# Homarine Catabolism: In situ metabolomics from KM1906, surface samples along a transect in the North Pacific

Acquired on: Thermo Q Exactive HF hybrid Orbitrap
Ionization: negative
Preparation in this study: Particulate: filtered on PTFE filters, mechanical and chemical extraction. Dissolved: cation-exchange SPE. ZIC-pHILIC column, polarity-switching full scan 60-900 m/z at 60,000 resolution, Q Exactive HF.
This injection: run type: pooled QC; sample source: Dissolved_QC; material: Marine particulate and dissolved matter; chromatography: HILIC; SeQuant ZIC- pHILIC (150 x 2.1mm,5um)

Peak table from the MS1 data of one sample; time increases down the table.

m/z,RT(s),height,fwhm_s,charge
146.072,936,1.3e5,13,-
116.024,936,1.2e5,9,-
119.024,936,1.1e5,9,-
198.079,936,1.0e5,14,-
172.062,936,9.8e4,11,-
133.040,936,9.7e4,12,-
67.029,936,7.6e4,16,-
185.083,936,7.4e4,6,-
96.056,936,7.0e4,44,-
108.056,936,6.9e4,12,-
120.019,936,5.7e4,8,-
283.630,936,5.6e4,8,-
174.947,936,5.1e4,12,-
121.044,936,4.7e4,13,-
122.071,938,4.2e4,9,-
202.073,939,1.0e5,8,-
123.019,939,6.1e4,9,-
135.030,939,5.8e4,6,-
293.177,939,4.2e4,14,-
163.062,940,2.9e5,5,-
134.035,940,2.6e5,10,-
121.051,940,2.6e5,9,-
81.045,940,2.4e5,5,-
147.067,940,1.5e5,9,-
220.936,940,1.3e5,125,-
134.072,940,1.0e5,7,-
127.050,940,8.3e4,9,-
98.035,940,6.3e4,7,-
115.003,940,6.2e4,47,-
100.039,940,5.2e4,11,-
66.009,941,1.8e5,12,-
227.295,941,7.8e4,51,-
214.080,942,3.2e5,59,-
357.885,942,5.1e4,11,-
274.881,943,5.2e4,24,-
358.881,943,1.7e5,164,-
335.903,943,8.4e4,31,-
62.970,945,5.6e4,7,-
117.018,945,5.1e4,11,-
61.009,946,7.0e4,54,-
165.019,946,5.7e4,26,-
260.919,946,5.6e4,11,-
235.122,946,5.3e4,12,-
61.011,946,5.1e4,8,-
198.954,947,2.4e5,132,-
117.091,947,6.7e4,123,-
249.970,947,5.2e4,9,-
96.056,947,4.7e4,8,-
140.965,947,3.9e4,7,-
155.946,948,3.9e4,4,-
150.938,949,3.9e4,6,-
212.241,950,9.7e4,19,-
99.925,950,8.6e4,29,-
67.029,951,5.5e4,5,-
71.013,952,7.5e4,10,-
113.060,952,4.1e4,23,-
88.987,952,4.1e4,10,-
117.018,954,5.7e4,18,-
121.044,955,5.0e4,17,-
206.163,955,4.6e4,22,-
440.873,955,4.4e4,15,-
275.936,955,4.3e4,17,-
184.938,956,4.4e4,14,-
135.944,957,2.2e5,48,-
228.051,957,4.2e4,8,-
137.940,958,9.1e4,65,-
299.914,958,7.0e4,39,-
197.958,958,6.7e4,47,-
211.912,959,3.0e5,8,-
212.235,959,2.5e5,9,-
276.932,959,1.8e5,100,-
196.903,959,8.0e4,23,-
71.013,959,5.4e4,7,-
260.929,959,5.0e4,11,-
61.001,960,2.9e5,15,-
108.019,960,1.4e5,9,-
61.970,960,8.9e4,17,-
74.992,960,7.8e4,24,-
118.926,960,7.8e4,77,-
259.921,960,7.5e4,133,-
110.043,960,5.9e4,14,-
140.965,960,3.8e4,8,-
258.922,961,3.2e5,166,-
130.040,961,2.7e5,8,-
131.036,961,2.6e5,8,-
118.040,961,2.5e5,10,-
133.051,961,2.4e5,8,-
157.051,961,2.1e5,8,-
93.008,961,1.7e5,9,-
107.043,961,1.6e5,8,-
186.078,961,1.5e5,9,-
187.062,961,1.3e5,9,-
173.047,961,9.0e4,15,-
133.040,961,7.8e4,12,-
190.073,961,7.8e4,12,-
135.056,961,7.7e4,14,-
188.057,961,7.4e4,4,-
225.089,961,7.3e4,6,-
116.024,961,7.2e4,17,-
184.063,961,7.1e4,8,-
152.046,961,6.8e4,13,-
228.089,961,6.0e4,6,-
161.083,961,5.2e4,20,-
178.062,961,5.1e4,11,-
164.983,961,5.1e4,11,-
302.929,961,4.2e4,7,-
204.089,961,3.3e4,4,-
122.035,962,2.9e5,5,-
134.035,962,2.6e5,10,-
147.067,962,1.5e5,11,-
212.131,962,9.1e4,10,-
96.056,962,7.2e4,11,-
166.062,962,6.8e4,6,-
133.059,962,6.4e4,10,-
89.013,962,6.3e4,6,-
139.050,962,4.3e4,11,-
82.029,963,3.3e5,6,-
66.009,963,2.2e5,16,-
107.024,963,1.9e5,9,-
124.051,963,1.4e5,15,-
67.029,963,1.1e5,9,-
161.046,963,9.7e4,9,-
119.024,963,8.9e4,11,-
61.009,963,8.6e4,23,-
84.019,963,7.5e4,20,-
100.039,963,6.9e4,21,-
140.046,963,6.2e4,7,-
212.015,963,5.9e4,7,-
260.919,963,4.9e4,16,-
215.083,963,4.6e4,15,-
193.073,963,4.5e4,8,-
98.035,963,4.4e4,23,-
174.947,964,5.6e4,9,-
135.067,964,2.8e4,7,-
172.062,965,8.4e4,13,-
185.083,965,4.5e4,12,-
210.079,965,4.4e4,5,-
155.946,965,4.1e4,6,-
112.998,967,5.0e4,15,-
376.892,967,5.0e4,9,-
338.896,968,4.6e4,12,-
123.604,968,2.8e4,12,-
320.896,969,1.6e5,176,-
138.910,969,4.5e4,5,-
172.007,969,4.3e4,12,-
280.904,970,8.1e4,26,-
350.861,970,8.0e4,8,-
178.903,970,5.7e4,21,-
138.987,970,5.0e4,5,-
275.936,970,3.7e4,6,-
94.931,970,3.2e4,5,-
458.841,971,8.1e4,18,-
61.970,971,7.5e4,13,-
204.913,971,6.5e4,28,-
502.847,971,3.8e4,9,-
211.912,972,2.9e5,8,-
62.970,972,6.4e4,6,-
164.984,972,5.2e4,8,-
212.235,973,2.0e5,10,-
152.035,973,9.1e4,123,-
165.041,973,4.6e4,6,-
436.859,975,8.5e4,37,-
200.986,975,7.0e4,33,-
360.889,975,6.8e4,9,-
357.885,975,5.7e4,26,-
117.018,975,3.9e4,7,-
88.987,976,4.7e4,23,-
110.043,976,4.3e4,8,-
122.035,977,2.1e5,10,-
133.040,977,6.7e4,6,-
179.057,977,6.5e4,20,-
135.067,977,4.7e4,11,-
110.024,977,4.4e4,7,-
256.237,978,6.6e4,16,-
139.051,978,6.6e4,4,-
146.097,978,6.0e4,8,-
61.036,978,5.8e4,21,-
185.083,979,6.8e4,12,-
216.089,979,6.4e4,7,-
165.078,979,5.1e4,11,-
121.043,979,4.7e4,6,-
119.061,979,3.8e4,9,-
91.980,979,3.6e4,10,-
337.899,981,6.7e4,122,-
165.041,981,4.0e4,10,-
165.019,982,1.9e5,12,-
140.977,982,5.6e4,10,-
113.023,982,3.9e4,9,-
357.885,983,5.8e4,20,-
260.929,983,4.1e4,7,-
93.017,984,4.7e4,15,-
155.946,984,4.6e4,18,-
237.125,985,5.7e4,16,-
174.947,985,4.4e4,9,-
112.998,985,4.1e4,8,-
120.019,986,4.4e4,15,-
319.900,987,4.9e4,7,-
206.163,987,4.6e4,10,-
180.958,987,3.9e4,10,-
117.928,988,2.5e5,106,-
